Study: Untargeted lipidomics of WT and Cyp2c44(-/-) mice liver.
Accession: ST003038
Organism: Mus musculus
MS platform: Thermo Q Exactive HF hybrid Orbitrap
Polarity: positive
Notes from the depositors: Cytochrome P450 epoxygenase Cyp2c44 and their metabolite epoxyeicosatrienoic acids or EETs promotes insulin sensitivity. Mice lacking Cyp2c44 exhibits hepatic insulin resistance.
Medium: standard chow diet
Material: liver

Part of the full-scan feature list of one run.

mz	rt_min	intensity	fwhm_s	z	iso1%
655.4610	7.66	1.9e6	10	-	-
559.4146	7.66	1.7e6	4	-	-
714.5336	7.66	1.7e6	9	1	49
784.5900	7.66	1.6e6	4	1	61
754.5002	7.66	1.4e6	4	-	-
387.2894	7.66	1.3e6	5	-	-
503.4431	7.66	1.3e6	3	-	-
552.4390	7.66	1.2e6	3	-	-
656.5822	7.66	1.0e6	13	-	-
862.5610	7.67	8.4e6	4	1	49
814.5613	7.67	7.8e6	4	1	47
792.5777	7.67	6.7e6	4	1	47
642.5310	7.67	5.6e6	8	1	39
355.3681	7.67	5.0e6	3	-	-
756.5196	7.67	4.2e6	4	1	49
786.5651	7.67	3.5e6	4	1	43
659.3904	7.67	3.5e6	6	1	41
612.5571	7.67	3.4e6	8	1	43
498.4870	7.67	3.2e6	4	-	-
671.4872	7.67	3.0e6	6	-	-
746.5371	7.67	2.7e6	5	1	45
673.5023	7.67	2.7e6	5	1	39
668.4086	7.67	2.5e6	3	-	-
498.4511	7.67	2.3e6	5	-	-
627.4247	7.67	2.2e6	5	-	-
730.5011	7.67	2.0e6	4	-	-
650.5004	7.67	2.0e6	19	-	-
716.5473	7.67	1.9e6	8	1	50
718.5632	7.67	1.9e6	5	-	-
661.4299	7.67	1.8e6	4	1	30
376.2972	7.67	1.7e6	4	-	-
748.5503	7.67	1.7e6	6	1	38
788.5800	7.67	1.6e6	4	-	-
677.4282	7.67	1.3e6	4	-	-
794.5346	7.67	1.2e6	9	1	45
690.5309	7.67	1.2e6	5	-	-
481.4609	7.67	1.2e6	3	-	-
583.4145	7.67	1.2e6	4	-	-
617.5126	7.67	1.2e6	4	-	-
205.6373	7.67	1.0e6	3	-	-
796.5503	7.68	1.0e7	6	1	49
780.5548	7.68	8.4e6	4	1	41
844.5483	7.68	8.0e6	5	1	54
812.5448	7.68	6.3e6	6	1	51
552.1959	7.68	6.1e6	4	1	48
478.4248	7.68	5.1e6	4	1	36
603.4253	7.68	4.2e6	12	1	42
347.1851	7.68	3.6e6	12	1	21
405.7854	7.68	3.2e6	5	2	46
807.5376	7.68	2.8e6	6	1	79
762.4721	7.68	2.8e6	3	-	-
688.5165	7.68	2.0e6	4	-	-
880.6441	7.68	1.9e6	4	1	61
496.3392	7.68	1.9e6	4	-	-
760.5239	7.68	1.7e6	4	-	-
409.3294	7.68	1.6e6	4	-	-
301.2161	7.68	1.5e6	12	-	-
524.3691	7.68	1.3e6	3	-	-
328.3210	7.68	1.3e6	4	-	-
627.4613	7.68	1.2e6	5	-	-
750.5084	7.68	1.2e6	8	-	-
688.4653	7.68	1.1e6	4	-	-
740.5240	7.68	1.1e6	6	-	-
363.2891	7.68	1.1e6	3	-	-
810.6032	7.68	1.0e6	9	-	-
420.4044	7.69	8.6e6	3	-	-
582.5456	7.69	7.7e6	9	1	42
471.2864	7.69	6.9e6	4	1	30
874.5397	7.69	6.0e6	4	1	50
629.4401	7.69	5.4e6	5	-	-
846.5648	7.69	4.9e6	5	1	48
784.5494	7.69	4.3e6	9	1	52
776.5246	7.69	3.8e6	9	1	48
844.6053	7.69	2.4e6	6	1	47
806.5715	7.69	2.3e6	8	-	-
622.5045	7.69	2.3e6	16	-	-
406.3309	7.69	2.2e6	4	-	-
613.4449	7.69	1.9e6	7	-	-
836.5837	7.69	1.7e6	18	1	48
423.3465	7.69	1.5e6	4	-	-
587.5003	7.69	1.5e6	4	-	-
652.5878	7.69	1.3e6	13	-	-
659.4504	7.69	1.3e6	4	-	-
611.4299	7.69	1.3e6	4	-	-
353.1569	7.69	1.3e6	4	-	-
341.1569	7.69	1.1e6	4	-	-
632.4921	7.69	1.1e6	12	-	-
820.5497	7.70	9.6e6	7	1	52
650.5361	7.70	4.6e6	7	1	36
660.5125	7.70	3.5e6	3	-	-
726.5080	7.70	3.2e6	6	1	41
887.6383	7.70	3.0e6	5	1	57
843.5957	7.70	2.8e6	11	-	-
647.5129	7.70	2.5e6	3	-	-
615.4996	7.70	2.3e6	5	1	55
870.5587	7.70	2.1e6	2	-	-
273.2284	7.70	2.0e6	9	-	-
816.5199	7.70	1.9e6	3	-	-
872.5759	7.70	1.9e6	3	-	-
445.3668	7.70	1.8e6	7	-	-
